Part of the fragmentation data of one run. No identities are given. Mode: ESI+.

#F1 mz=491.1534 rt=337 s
peak 105.0337 / 23
peak 109.1066 / 3
peak 149.0594 / 26
peak 160.9917 / 9
peak 161.0937 / 4
peak 178.9987 / 4
peak 197.0124 / 3
peak 273.0758 / 8
peak 285.0632 / 7
peak 334.0961 / 100
peak 334.1875 / 3
peak 335.0989 / 12
peak 336.0940 / 7
peak 345.0612 / 6
peak 371.0860 / 9
peak 389.0910 / 8
peak 475.1036 / 23
peak 476.1173 / 11
peak 488.3270 / 4
peak 489.3033 / 12

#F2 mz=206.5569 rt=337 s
peak 105.0341 / 100
peak 137.0101 / 5
peak 141.0900 / 5
peak 151.0708 / 9
peak 160.9908 / 14
peak 161.0924 / 8
peak 179.0053 / 12
peak 186.0407 / 8
peak 187.1513 / 8
peak 189.1610 / 6
peak 189.1912 / 6
peak 195.0489 / 13
peak 197.0094 / 10
peak 204.0634 / 16

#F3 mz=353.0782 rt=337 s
peak 95.0857 / 13
peak 109.0606 / 13
peak 109.1054 / 17
peak 124.0829 / 11
peak 139.0816 / 13
peak 147.0817 / 15
peak 149.0980 / 16
peak 167.1389 / 10
peak 195.0967 / 16
peak 195.1318 / 12
peak 215.1770 / 11
peak 216.1125 / 11
peak 233.1188 / 14
peak 245.1619 / 12
peak 281.2178 / 11
peak 293.2049 / 12
peak 301.2226 / 11
peak 334.4082 / 10
peak 335.2278 / 23
peak 337.2284 / 15
peak 351.2077 / 40
peak 353.0750 / 100

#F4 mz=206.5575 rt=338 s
peak 105.0345 / 100
peak 106.0339 / 19
peak 107.0836 / 7
peak 126.9830 / 10
peak 143.0942 / 13
peak 145.1007 / 12
peak 160.9904 / 41
peak 179.0043 / 12
peak 179.1771 / 9
peak 189.1257 / 13
peak 195.0440 / 13
peak 197.0181 / 24
peak 202.0291 / 11

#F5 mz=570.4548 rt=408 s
peak 89.0616 / 5
peak 109.0645 / 1
peak 113.1337 / 2
peak 117.0874 / 1
peak 127.1489 / 1
peak 133.0869 / 20
peak 134.0878 / 2
peak 161.1171 / 2
peak 177.1105 / 8
peak 239.1496 / 2
peak 283.1725 / 2
peak 371.2252 / 3
peak 465.3888 / 1
peak 487.3607 / 6
peak 488.3691 / 2
peak 519.3269 / 1
peak 553.3469 / 1
peak 553.4294 / 28
peak 554.4322 / 9
peak 555.4503 / 1
peak 568.4354 / 2
peak 570.4562 / 100

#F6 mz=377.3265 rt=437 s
peak 89.0617 / 25
peak 111.1250 / 5
peak 133.0875 / 40
peak 135.1188 / 4
peak 151.0913 / 7
peak 177.1102 / 6
peak 179.0738 / 6
peak 179.1011 / 4
peak 183.2079 / 9
peak 183.2268 / 4
peak 189.0065 / 4
peak 195.1236 / 65
peak 195.1627 / 6
peak 196.1237 / 10
peak 219.2159 / 5
peak 233.1901 / 5
peak 245.0353 / 6
peak 323.2973 / 5
peak 330.2776 / 5
peak 361.3352 / 5
peak 375.2563 / 5
peak 377.3304 / 100

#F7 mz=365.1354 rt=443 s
peak 101.0634 / 6
peak 117.0923 / 4
peak 119.0839 / 5
peak 121.0869 / 5
peak 131.1752 / 5
peak 133.0872 / 4
peak 141.1647 / 4
peak 151.0958 / 8
peak 167.0714 / 4
peak 169.0504 / 5
peak 219.1410 / 4
peak 219.2089 / 4
peak 241.2502 / 4
peak 299.2110 / 8
peak 306.2418 / 4
peak 307.2722 / 6
peak 325.2156 / 4
peak 347.1858 / 5
peak 347.3248 / 7
peak 349.2565 / 11
peak 363.2868 / 4
peak 365.1366 / 100

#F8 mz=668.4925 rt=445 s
peak 117.0938 / 9
peak 133.0856 / 15
peak 153.0864 / 3
peak 175.1323 / 5
peak 177.1098 / 8
peak 185.1516 / 4
peak 219.2098 / 7
peak 237.2218 / 4
peak 281.2467 / 100
peak 282.2489 / 20
peak 283.2595 / 7
peak 311.2992 / 12
peak 505.3220 / 4
peak 529.2726 / 7
peak 651.4626 / 15
peak 652.4734 / 6
peak 655.5022 / 4
peak 666.4233 / 4
peak 668.4951 / 97

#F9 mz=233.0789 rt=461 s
peak 80.9489 / 7
peak 146.9899 / 3
peak 233.0792 / 100

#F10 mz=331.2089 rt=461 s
peak 95.0154 / 3
peak 101.0409 / 2
peak 105.0717 / 3
peak 123.1202 / 3
peak 133.1219 / 3
peak 149.0607 / 70
peak 150.0651 / 13
peak 231.1775 / 3
peak 247.1989 / 2
peak 263.0901 / 3
peak 294.2044 / 2
peak 297.2918 / 3
peak 313.2881 / 10
peak 314.2918 / 4
peak 315.1218 / 3
peak 315.2035 / 2
peak 329.1458 / 3
peak 329.1965 / 8
peak 331.2090 / 100

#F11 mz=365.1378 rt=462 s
peak 117.0963 / 3
peak 121.0994 / 4
peak 133.0910 / 4
peak 141.1743 / 4
peak 151.0966 / 9
peak 151.1536 / 3
peak 233.1859 / 3
peak 239.0860 / 3
peak 240.2375 / 2
peak 245.1335 / 2
peak 277.1438 / 2
peak 297.1452 / 2
peak 305.1364 / 5
peak 330.0494 / 3
peak 331.1765 / 3
peak 347.2734 / 2
peak 347.3221 / 25
peak 348.3239 / 10
peak 349.2587 / 5
peak 349.3208 / 3
peak 363.2488 / 7
peak 365.1351 / 100

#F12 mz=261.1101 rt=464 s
peak 95.0845 / 11
peak 107.9667 / 16
peak 113.0591 / 8
peak 125.0324 / 4
peak 127.1085 / 8
peak 135.0807 / 12
peak 167.1417 / 14
peak 177.0831 / 9
peak 183.0953 / 9
peak 205.0544 / 8
peak 207.1335 / 7
peak 216.1212 / 7
peak 227.1906 / 6
peak 244.1561 / 6
peak 261.1093 / 100

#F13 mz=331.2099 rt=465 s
peak 95.0229 / 4
peak 97.1053 / 3
peak 105.0373 / 7
peak 109.1011 / 3
peak 111.0782 / 2
peak 117.0714 / 4
peak 149.0597 / 53
peak 150.0712 / 3
peak 181.1941 / 2
peak 222.2436 / 2
peak 227.0187 / 2
peak 249.1893 / 3
peak 251.1636 / 3
peak 255.0842 / 3
peak 262.1145 / 2
peak 265.0135 / 3
peak 312.2994 / 2
peak 313.2786 / 7
peak 315.1639 / 2
peak 315.2775 / 2
peak 329.2119 / 4
peak 331.2091 / 100

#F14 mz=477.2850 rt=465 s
peak 203.1889 / 3
peak 241.1244 / 3
peak 247.2359 / 3
peak 283.2651 / 9
peak 284.2680 / 9
peak 337.1112 / 4
peak 397.3283 / 100
peak 398.3300 / 27
peak 477.2850 / 24

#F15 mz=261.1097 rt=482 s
peak 91.0551 / 10
peak 119.0827 / 6
peak 139.0758 / 9
peak 143.1067 / 4
peak 149.0923 / 10
peak 172.1151 / 7
peak 207.1415 / 12
peak 207.8561 / 7
peak 215.1767 / 11
peak 225.1480 / 11
peak 243.1393 / 6
peak 261.1122 / 100

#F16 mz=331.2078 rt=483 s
peak 85.1066 / 4
peak 99.0622 / 2
peak 105.0344 / 11
peak 109.1037 / 2
peak 134.9867 / 2
peak 149.0601 / 50
peak 149.0938 / 2
peak 149.1140 / 2
peak 150.0621 / 6
peak 163.0010 / 2
peak 165.0379 / 2
peak 238.2187 / 3
peak 261.2712 / 2
peak 295.1906 / 3
peak 296.1989 / 2
peak 298.2029 / 2
peak 313.1640 / 2
peak 313.3017 / 3
peak 329.1388 / 2
peak 329.1915 / 15
peak 329.2940 / 3
peak 331.2098 / 100

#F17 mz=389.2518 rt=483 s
peak 107.0842 / 4
peak 111.0861 / 4
peak 168.0321 / 3
peak 173.0535 / 4
peak 205.0429 / 5
peak 207.0351 / 4
peak 210.0728 / 3
peak 225.0470 / 3
peak 226.0473 / 4
peak 237.2220 / 3
peak 239.0877 / 4
peak 249.0914 / 4
peak 250.9839 / 4
peak 271.1456 / 3
peak 295.3051 / 6
peak 337.1826 / 3
peak 371.2303 / 3
peak 373.3102 / 3
peak 387.1797 / 3
peak 387.2284 / 6
peak 387.2696 / 11
peak 389.2478 / 100

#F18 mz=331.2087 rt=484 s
peak 105.0373 / 4
peak 115.0589 / 4
peak 117.0800 / 2
peak 131.0875 / 6
peak 147.1185 / 2
peak 149.0607 / 43
peak 150.0625 / 4
peak 161.0914 / 3
peak 173.1316 / 2
peak 181.1154 / 2
peak 187.1530 / 3
peak 198.1216 / 2
peak 240.2726 / 3
peak 244.8499 / 4
peak 262.9412 / 2
peak 275.2157 / 2
peak 287.1302 / 2
peak 295.1555 / 2
peak 313.2041 / 4
peak 313.2839 / 3
peak 329.1928 / 7
peak 331.2096 / 100

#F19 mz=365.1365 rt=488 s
peak 80.9509 / 4
peak 99.0444 / 2
peak 99.0826 / 3
peak 107.0857 / 3
peak 149.0225 / 3
peak 158.9604 / 2
peak 168.9858 / 2
peak 171.1201 / 2
peak 181.9537 / 2
peak 209.0795 / 2
peak 216.0308 / 2
peak 220.1299 / 3
peak 226.9495 / 3
peak 239.1204 / 3
peak 271.1318 / 2
peak 284.2923 / 3
peak 319.2274 / 2
peak 349.2646 / 7
peak 363.1383 / 2
peak 363.1831 / 2
peak 363.2155 / 3
peak 365.1355 / 100

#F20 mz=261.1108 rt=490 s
peak 107.9667 / 11
peak 123.1130 / 9
peak 134.9979 / 10
peak 139.0710 / 15
peak 141.0891 / 9
peak 153.0928 / 9
peak 169.1208 / 7
peak 175.9540 / 10
peak 177.0266 / 7
peak 177.0450 / 8
peak 200.0817 / 7
peak 201.1142 / 10
peak 205.0783 / 9
peak 209.1521 / 8
peak 216.9809 / 10
peak 243.1631 / 22
peak 259.1519 / 10
peak 261.1120 / 100

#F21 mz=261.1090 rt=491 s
peak 123.0403 / 99
peak 127.0403 / 88
peak 150.1313 / 77
peak 165.0895 / 100
peak 173.1270 / 42
peak 209.1524 / 58
peak 219.1324 / 59
peak 226.1490 / 60
peak 244.1100 / 33
peak 245.1786 / 98
peak 259.1926 / 96

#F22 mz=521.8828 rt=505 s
peak 81.0326 / 12
peak 101.0963 / 13
peak 115.1111 / 68
peak 116.1156 / 14
peak 117.0914 / 37
peak 173.1529 / 100
peak 174.1572 / 16
peak 175.1322 / 7
peak 185.1346 / 9
peak 214.1561 / 33
peak 231.1950 / 20
peak 233.1764 / 16
peak 243.1748 / 22
peak 249.2054 / 15
peak 270.2226 / 7
peak 289.2343 / 6
peak 365.2892 / 9
peak 429.2873 / 9
peak 447.2924 / 7
peak 513.3643 / 8
peak 513.8719 / 8
peak 521.8760 / 8

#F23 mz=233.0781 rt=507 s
peak 148.0362 / 3
peak 155.0295 / 6
peak 197.9330 / 4
peak 215.0625 / 4
peak 216.9155 / 4
peak 217.1028 / 5
peak 217.1483 / 6
peak 233.0792 / 100

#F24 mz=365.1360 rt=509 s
peak 99.0797 / 3
peak 113.0599 / 3
peak 157.1223 / 5
peak 158.9672 / 4
peak 163.0001 / 3
peak 174.0901 / 4
peak 175.1309 / 3
peak 203.0474 / 3
peak 205.0479 / 3
peak 225.1659 / 4
peak 226.9510 / 8
peak 243.0956 / 3
peak 269.2787 / 4
peak 281.2327 / 3
peak 305.2116 / 4
peak 331.1469 / 3
peak 339.1795 / 4
peak 348.2788 / 3
peak 349.2507 / 4
peak 363.1939 / 2
peak 363.2878 / 3
peak 365.1360 / 100

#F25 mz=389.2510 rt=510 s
peak 80.9474 / 3
peak 139.0628 / 2
peak 150.0109 / 2
peak 157.0928 / 3
peak 174.1379 / 4
peak 203.0262 / 3
peak 209.0758 / 3
peak 221.0744 / 3
peak 232.0969 / 3
peak 233.1333 / 2
peak 271.0883 / 3
peak 275.1198 / 3
peak 307.1552 / 3
peak 320.9533 / 2
peak 343.7673 / 3
peak 344.8290 / 3
peak 347.1723 / 3
peak 371.3518 / 3
peak 372.2292 / 2
peak 387.2365 / 11
peak 387.2889 / 3
peak 389.2503 / 100

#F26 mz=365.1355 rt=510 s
peak 113.0654 / 3
peak 117.0952 / 4
peak 127.0778 / 4
peak 151.0984 / 3
peak 163.0698 / 4
peak 169.1282 / 3
peak 184.8884 / 3
peak 189.0084 / 3
peak 212.0240 / 3
peak 227.0547 / 3
peak 250.1779 / 3
peak 281.1348 / 3
peak 301.2813 / 3
peak 349.2204 / 3
peak 349.2558 / 6
peak 349.3203 / 3
peak 363.1217 / 3
peak 363.1550 / 4
peak 363.1827 / 7
peak 363.2134 / 4
peak 363.2887 / 3
peak 365.1364 / 100

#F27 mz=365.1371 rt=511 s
peak 99.0452 / 4
peak 99.1197 / 4
peak 101.0602 / 3
peak 105.0344 / 3
peak 107.0712 / 3
peak 123.0454 / 3
peak 158.9597 / 2
peak 175.1344 / 2
peak 190.1273 / 3
peak 196.1235 / 3
peak 197.0721 / 3
peak 209.0762 / 2
peak 226.1085 / 2
peak 226.9558 / 2
peak 235.1313 / 2
peak 237.1038 / 3
peak 307.1584 / 2
peak 349.2718 / 5
peak 363.1839 / 4
peak 363.2180 / 3
peak 363.2448 / 3
peak 365.1357 / 100

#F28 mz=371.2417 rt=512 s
peak 80.9515 / 4
peak 121.1035 / 4
peak 147.0655 / 4
peak 167.0055 / 8
peak 206.0875 / 4
peak 213.9809 / 6
peak 222.0831 / 3
peak 226.9511 / 5
peak 237.1058 / 4
peak 268.2546 / 4
peak 271.1566 / 5
peak 288.1278 / 4
peak 289.1342 / 4
peak 312.1440 / 4
peak 314.9428 / 4
peak 325.3291 / 3
peak 329.1939 / 6
peak 355.1865 / 3
peak 369.1473 / 4
peak 369.2971 / 12
peak 369.4291 / 4
peak 371.2404 / 100

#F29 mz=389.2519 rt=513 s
peak 99.0842 / 2
peak 119.0881 / 4
peak 151.1182 / 3
peak 177.1293 / 2
peak 183.1136 / 2
peak 184.8947 / 3
peak 190.0427 / 3
peak 209.9702 / 2
peak 225.0655 / 2
peak 230.0554 / 3
peak 304.9444 / 2
peak 306.0517 / 3
peak 307.1823 / 3
peak 319.1904 / 3
peak 320.9550 / 1
peak 335.1770 / 3
peak 357.1638 / 2
peak 387.0654 / 4
peak 387.1676 / 2
peak 387.2356 / 16
peak 387.2856 / 2
peak 389.2517 / 100

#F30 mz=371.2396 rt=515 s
peak 111.0792 / 2
peak 149.0548 / 3
peak 165.0850 / 4
peak 182.8906 / 3
peak 188.0007 / 2
peak 200.1653 / 3
peak 201.1674 / 3
peak 210.0867 / 3
peak 226.9595 / 3
peak 251.1640 / 2
peak 268.2595 / 3
peak 324.3272 / 6
peak 327.1668 / 4
peak 329.1898 / 3
peak 331.1526 / 4
peak 335.1864 / 2
peak 369.1300 / 3
peak 369.1792 / 5
peak 369.2199 / 9
peak 369.2959 / 7
peak 369.4177 / 2
peak 371.2390 / 100

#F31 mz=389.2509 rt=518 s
peak 107.9687 / 5
peak 109.1012 / 5
peak 175.0354 / 3
peak 176.9697 / 2
peak 190.9719 / 4
peak 215.0712 / 3
peak 216.9245 / 2
peak 218.9588 / 3
peak 273.1009 / 3
peak 288.1486 / 4
peak 314.1781 / 2
peak 320.8605 / 3
peak 320.9970 / 3
peak 335.2117 / 3
peak 344.7958 / 2
peak 349.2865 / 3
peak 354.1490 / 4
peak 372.2396 / 4
peak 387.1966 / 3
peak 387.2331 / 11
peak 387.2759 / 3
peak 389.2515 / 100

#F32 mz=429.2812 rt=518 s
peak 80.9494 / 5
peak 98.1058 / 5
peak 137.0571 / 5
peak 158.9670 / 7
peak 183.2171 / 6
peak 204.1059 / 4
peak 223.0948 / 4
peak 225.1150 / 4
peak 226.9540 / 16
peak 229.0872 / 4
peak 255.0929 / 6
peak 260.0553 / 5
peak 301.1367 / 4
peak 307.1579 / 4
peak 324.3369 / 10
peak 325.3280 / 5
peak 362.9196 / 4
peak 387.2307 / 8
peak 427.1698 / 4
peak 427.2298 / 7
peak 427.2970 / 4
peak 429.2811 / 100

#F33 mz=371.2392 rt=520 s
peak 80.9477 / 2
peak 101.0588 / 3
peak 107.9660 / 3
peak 123.0407 / 3
peak 140.9044 / 4
peak 172.8774 / 2
peak 175.1289 / 2
peak 177.0273 / 2
peak 185.9851 / 3
peak 217.0749 / 2
peak 226.0793 / 3
peak 268.2619 / 5
peak 268.9841 / 2
peak 329.1964 / 9
peak 330.1916 / 2
peak 335.0839 / 3
peak 353.3194 / 3
peak 369.1430 / 2
peak 369.2357 / 8
peak 369.2999 / 5
peak 369.4032 / 2
peak 371.2403 / 100

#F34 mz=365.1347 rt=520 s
peak 90.9777 / 3
peak 117.0897 / 3
peak 135.0996 / 2
peak 158.9628 / 4
peak 162.0215 / 3
peak 202.8965 / 3
peak 203.1774 / 2
peak 226.9481 / 4
peak 231.0582 / 2
peak 233.1762 / 2
peak 242.8443 / 2
peak 243.1038 / 3
peak 252.8795 / 3
peak 280.1237 / 2
peak 290.9375 / 2
peak 293.1352 / 3
peak 295.1233 / 3
peak 309.1706 / 2
peak 320.8115 / 2
peak 348.2662 / 2
peak 349.2622 / 16
peak 365.1366 / 100

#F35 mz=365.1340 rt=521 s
peak 107.9659 / 2
peak 117.0908 / 2
peak 125.0763 / 2
peak 157.1207 / 3
peak 158.9673 / 2
peak 161.0197 / 2
peak 171.1019 / 2
peak 184.8854 / 6
peak 195.1268 / 2
peak 203.0978 / 2
peak 207.0942 / 2
peak 221.0803 / 2
peak 226.9589 / 3
peak 228.9449 / 3
peak 305.2438 / 3
peak 317.7832 / 2
peak 319.1412 / 2
peak 319.1785 / 3
peak 349.2527 / 6
peak 363.2179 / 2
peak 363.2798 / 2
peak 365.1365 / 100

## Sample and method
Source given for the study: Homo sapiens
Mass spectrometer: maXis
Preparation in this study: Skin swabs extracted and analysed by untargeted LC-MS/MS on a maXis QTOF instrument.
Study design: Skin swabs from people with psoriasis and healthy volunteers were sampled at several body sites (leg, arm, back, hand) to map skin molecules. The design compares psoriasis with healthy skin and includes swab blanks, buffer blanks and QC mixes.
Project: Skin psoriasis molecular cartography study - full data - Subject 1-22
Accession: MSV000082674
